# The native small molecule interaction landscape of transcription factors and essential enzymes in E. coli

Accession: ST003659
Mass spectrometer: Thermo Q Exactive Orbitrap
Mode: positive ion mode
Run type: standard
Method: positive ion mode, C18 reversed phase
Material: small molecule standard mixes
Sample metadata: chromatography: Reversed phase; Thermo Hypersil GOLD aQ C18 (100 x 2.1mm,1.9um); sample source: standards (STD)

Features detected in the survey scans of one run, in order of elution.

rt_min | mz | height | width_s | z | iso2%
4.21 | 311.131 | 1.1e5 | 11 | - | -
4.21 | 178.077 | 9.3e4 | 7 | - | -
4.21 | 247.094 | 8.5e4 | 7 | - | -
4.21 | 236.833 | 5.7e4 | 32 | - | -
4.21 | 230.890 | 5.2e4 | 22 | - | -
4.21 | 457.296 | 4.6e4 | 7 | - | -
4.21 | 447.346 | 4.4e4 | 7 | - | -
4.21 | 172.862 | 4.3e4 | 9 | - | -
4.23 | 438.288 | 3.4e5 | 5 | - | -
4.23 | 275.557 | 2.5e5 | 4 | - | -
4.23 | 579.087 | 1.9e5 | 4 | - | -
4.23 | 532.096 | 1.6e5 | 4 | - | -
4.23 | 626.083 | 1.6e5 | 4 | - | -
4.23 | 685.969 | 1.3e5 | 4 | - | -
4.23 | 274.538 | 1.3e5 | 4 | - | -
4.23 | 229.084 | 1.2e5 | 6 | - | -
4.23 | 588.041 | 1.2e5 | 5 | - | -
4.23 | 536.119 | 1.2e5 | 4 | - | -
4.23 | 288.078 | 1.1e5 | 4 | - | -
4.23 | 562.125 | 1.1e5 | 4 | - | -
4.23 | 354.018 | 8.7e4 | 7 | - | -
4.23 | 430.143 | 7.3e4 | 6 | - | -
4.23 | 263.094 | 6.5e4 | 7 | - | -
4.23 | 219.138 | 5.9e4 | 30 | - | -
4.23 | 351.215 | 5.5e4 | 16 | - | -
4.23 | 417.028 | 5.2e4 | 5 | - | -
4.23 | 241.179 | 4.2e4 | 24 | - | -
4.24 | 525.193 | 2.7e5 | 4 | - | -
4.24 | 304.073 | 2.7e5 | 4 | - | -
4.24 | 259.190 | 1.5e5 | 5 | - | -
4.24 | 259.052 | 1.1e5 | 5 | - | -
4.24 | 349.199 | 8.1e4 | 5 | - | -
4.24 | 239.128 | 7.8e4 | 17 | - | -
4.24 | 342.886 | 4.8e4 | 9 | - | -
4.24 | 227.163 | 4.2e4 | 6 | - | -
4.26 | 363.177 | 3.3e5 | 5 | - | -
4.26 | 395.115 | 2.9e5 | 6 | - | -
4.26 | 358.222 | 1.6e5 | 5 | - | -
4.26 | 748.483 | 1.6e5 | 6 | - | -
4.26 | 267.157 | 9.7e4 | 9 | - | -
4.26 | 273.206 | 9.3e4 | 6 | - | -
4.26 | 337.073 | 6.3e4 | 6 | - | -
4.26 | 299.094 | 6.3e4 | 17 | - | -
4.26 | 245.175 | 5.8e4 | 11 | - | -
4.26 | 331.120 | 5.5e4 | 11 | - | -
4.26 | 304.941 | 3.9e4 | 11 | - | -
4.28 | 342.264 | 2.3e5 | 83 | - | -
4.28 | 252.123 | 1.8e5 | 4 | - | -
4.28 | 580.052 | 1.2e5 | 7 | - | -
4.28 | 269.211 | 1.1e5 | 5 | - | -
4.28 | 193.158 | 5.9e4 | 16 | - | -
4.28 | 247.133 | 5.3e4 | 12 | - | -
4.28 | 263.200 | 5.1e4 | 18 | - | -
4.28 | 169.122 | 3.1e4 | 8 | - | -
4.29 | 513.233 | 3.1e5 | 5 | - | -
4.29 | 207.138 | 2.4e5 | 6 | - | -
4.29 | 460.248 | 2.2e5 | 5 | - | -
4.29 | 317.105 | 1.7e5 | 6 | - | -
4.29 | 239.162 | 1.5e5 | 4 | - | -
4.29 | 307.189 | 4.7e4 | 22 | - | -
4.29 | 268.904 | 4.2e4 | 5 | - | -
4.29 | 172.169 | 3.9e4 | 5 | - | -
4.29 | 206.190 | 3.6e4 | 8 | - | -
4.31 | 253.179 | 1.7e5 | 5 | - | -
4.31 | 399.147 | 1.4e5 | 10 | - | -
4.31 | 437.193 | 8.4e4 | 6 | - | -
4.31 | 379.121 | 7.0e4 | 9 | - | -
4.31 | 515.136 | 6.5e4 | 5 | - | -
4.31 | 197.117 | 5.5e4 | 18 | - | -
4.31 | 281.210 | 4.8e4 | 15 | - | -
4.31 | 305.157 | 4.2e4 | 4 | - | -
4.31 | 168.917 | 3.6e4 | 11 | - | -
4.31 | 249.148 | 3.2e4 | 12 | - | -
4.32 | 280.088 | 2.4e5 | 6 | - | -
4.32 | 167.070 | 2.3e5 | 4 | - | -
4.32 | 266.073 | 2.1e5 | 7 | - | -
4.32 | 267.080 | 1.9e5 | 6 | - | -
4.32 | 483.076 | 1.8e5 | 6 | - | -
4.32 | 235.096 | 1.3e5 | 6 | - | -
4.32 | 414.134 | 1.2e5 | 6 | - | -
4.32 | 268.069 | 8.4e4 | 5 | - | -
4.32 | 265.252 | 5.4e4 | 33 | - | -
4.32 | 177.054 | 4.3e4 | 10 | - | -
4.32 | 268.859 | 3.6e4 | 10 | - | -
4.34 | 515.233 | 3.5e5 | 5 | 1 | -
4.34 | 407.131 | 3.3e5 | 5 | 1 | -
4.34 | 620.159 | 3.2e5 | 5 | 1 | -
4.34 | 931.624 | 2.5e5 | 3 | - | -
4.34 | 348.182 | 2.0e5 | 6 | - | -
4.34 | 226.951 | 1.9e5 | 6 | - | -
4.34 | 593.264 | 1.6e5 | 5 | - | -
4.34 | 258.127 | 1.3e5 | 6 | - | -
4.34 | 209.132 | 1.3e5 | 4 | - | -
4.34 | 579.248 | 1.2e5 | 4 | - | -
4.34 | 259.135 | 1.1e5 | 4 | - | -
4.34 | 355.120 | 1.0e5 | 7 | - | -
4.34 | 242.284 | 9.9e4 | 8 | - | -
4.34 | 282.085 | 9.9e4 | 6 | - | -
4.34 | 382.947 | 8.6e4 | 10 | - | -
4.34 | 310.122 | 8.2e4 | 4 | - | -
4.34 | 473.048 | 6.5e4 | 7 | - | -
4.34 | 393.099 | 5.6e4 | 9 | - | -
4.34 | 258.900 | 5.4e4 | 5 | - | -
4.36 | 524.230 | 2.8e5 | 5 | 1 | -
4.36 | 561.238 | 2.4e5 | 5 | - | -
4.36 | 319.242 | 2.4e5 | 6 | - | -
4.36 | 610.130 | 1.6e5 | 6 | - | -
4.36 | 227.143 | 7.7e4 | 5 | - | -
4.36 | 283.175 | 7.6e4 | 37 | - | -
4.36 | 313.037 | 6.2e4 | 7 | - | -
4.36 | 311.221 | 5.0e4 | 17 | - | -
4.36 | 263.163 | 3.8e4 | 7 | - | -
4.37 | 306.290 | 3.5e5 | 5 | - | -
4.37 | 375.198 | 2.4e5 | 4 | - | -
4.37 | 279.159 | 6.9e4 | 37 | - | -
4.37 | 233.153 | 6.3e4 | 17 | - | -
4.37 | 323.184 | 6.2e4 | 21 | - | -
4.37 | 153.091 | 4.8e4 | 13 | - | -
4.37 | 247.169 | 3.9e4 | 13 | - | -
4.37 | 307.226 | 3.3e4 | 10 | - | -
4.39 | 347.182 | 2.1e5 | 5 | - | -
4.39 | 386.054 | 1.9e5 | 4 | - | -
4.39 | 269.138 | 1.2e5 | 4 | - | -
4.39 | 271.133 | 8.9e4 | 5 | - | -
4.39 | 543.155 | 8.6e4 | 30 | - | -
4.39 | 211.169 | 7.5e4 | 33 | - | -
4.39 | 632.100 | 7.5e4 | 9 | - | -
4.39 | 279.194 | 6.7e4 | 12 | - | -
4.39 | 487.117 | 6.6e4 | 4 | - | -
4.39 | 447.347 | 5.1e4 | 12 | - | -
4.39 | 253.142 | 4.5e4 | 9 | - | -
4.39 | 329.176 | 3.9e4 | 8 | - | -
4.39 | 185.153 | 3.9e4 | 31 | - | -
4.40 | 197.153 | 8.7e4 | 12 | - | -
4.40 | 243.136 | 7.6e4 | 6 | - | -
4.40 | 282.221 | 4.9e4 | 12 | - | -
4.40 | 451.232 | 4.8e4 | 8 | - | -
4.40 | 268.904 | 3.9e4 | 11 | - | -
4.40 | 205.159 | 2.9e4 | 6 | - | -
4.42 | 171.029 | 1.4e5 | 6 | - | -
4.42 | 283.154 | 9.2e4 | 9 | - | -
4.42 | 318.170 | 8.8e4 | 4 | - | -
4.42 | 221.154 | 6.5e4 | 21 | - | -
4.42 | 235.133 | 5.8e4 | 26 | - | -
4.42 | 225.185 | 4.9e4 | 13 | - | -
4.42 | 305.136 | 4.1e4 | 7 | - | -
4.42 | 181.086 | 3.9e4 | 6 | - | -
4.44 | 233.006 | 2.6e5 | 15 | - | -
4.44 | 462.177 | 2.1e5 | 13 | 1 | 33
4.44 | 273.206 | 1.5e5 | 6 | - | -
4.44 | 281.172 | 1.4e5 | 7 | - | -
4.44 | 331.120 | 1.3e5 | 5 | - | -
4.44 | 517.170 | 9.6e4 | 11 | - | -
4.44 | 372.129 | 8.1e4 | 12 | - | -
4.44 | 235.003 | 8.0e4 | 16 | - | -
4.44 | 191.179 | 7.3e4 | 14 | - | -
4.44 | 401.131 | 7.3e4 | 16 | - | -
4.44 | 353.250 | 6.2e4 | 58 | - | -
4.44 | 345.135 | 5.7e4 | 9 | - | -
4.44 | 461.182 | 5.5e4 | 7 | - | -
4.44 | 446.147 | 5.3e4 | 11 | - | -
4.44 | 332.122 | 5.2e4 | 7 | - | -
4.44 | 520.163 | 5.0e4 | 8 | - | -
4.44 | 271.227 | 3.9e4 | 8 | - | -
4.44 | 342.887 | 3.8e4 | 7 | - | -
4.44 | 163.075 | 3.7e4 | 10 | - | -
4.44 | 191.000 | 3.6e4 | 15 | - | -
4.44 | 337.236 | 3.6e4 | 6 | - | -
4.44 | 349.237 | 3.2e4 | 8 | - | -
4.44 | 153.127 | 3.0e4 | 12 | - | -
4.45 | 492.169 | 1.9e5 | 13 | 1 | 52
4.45 | 209.190 | 1.1e5 | 10 | - | -
4.45 | 491.173 | 1.1e5 | 12 | - | -
4.45 | 214.041 | 9.6e4 | 19 | - | -
4.45 | 620.363 | 8.6e4 | 6 | - | -
4.45 | 221.190 | 8.5e4 | 9 | - | -
4.45 | 403.936 | 8.5e4 | 8 | - | -
4.45 | 606.068 | 7.9e4 | 4 | - | -
4.45 | 287.221 | 7.2e4 | 7 | - | -
4.45 | 313.110 | 6.8e4 | 5 | - | -
4.45 | 277.216 | 5.7e4 | 19 | - | -
4.45 | 327.125 | 5.4e4 | 6 | - | -
4.45 | 373.136 | 5.2e4 | 6 | - | -
4.45 | 464.158 | 5.0e4 | 6 | - | -
4.45 | 231.998 | 4.8e4 | 4 | - | -
4.45 | 271.111 | 4.8e4 | 13 | - | -
4.45 | 322.952 | 4.6e4 | 5 | - | -
4.45 | 319.225 | 4.5e4 | 7 | - | -
4.45 | 305.246 | 3.9e4 | 8 | - | -
4.45 | 321.241 | 3.7e4 | 9 | - | -
4.45 | 291.231 | 3.4e4 | 11 | - | -
4.45 | 207.174 | 3.2e4 | 8 | - | -
4.47 | 403.147 | 3.7e5 | 14 | - | -
4.47 | 263.094 | 2.9e5 | 6 | - | -
4.47 | 272.029 | 1.6e5 | 9 | - | -
4.47 | 604.052 | 1.4e5 | 6 | - | -
4.47 | 518.166 | 1.2e5 | 11 | - | -
4.47 | 277.109 | 1.2e5 | 9 | - | -
4.47 | 199.217 | 9.7e4 | 8 | - | -
4.47 | 319.078 | 7.6e4 | 4 | - | -
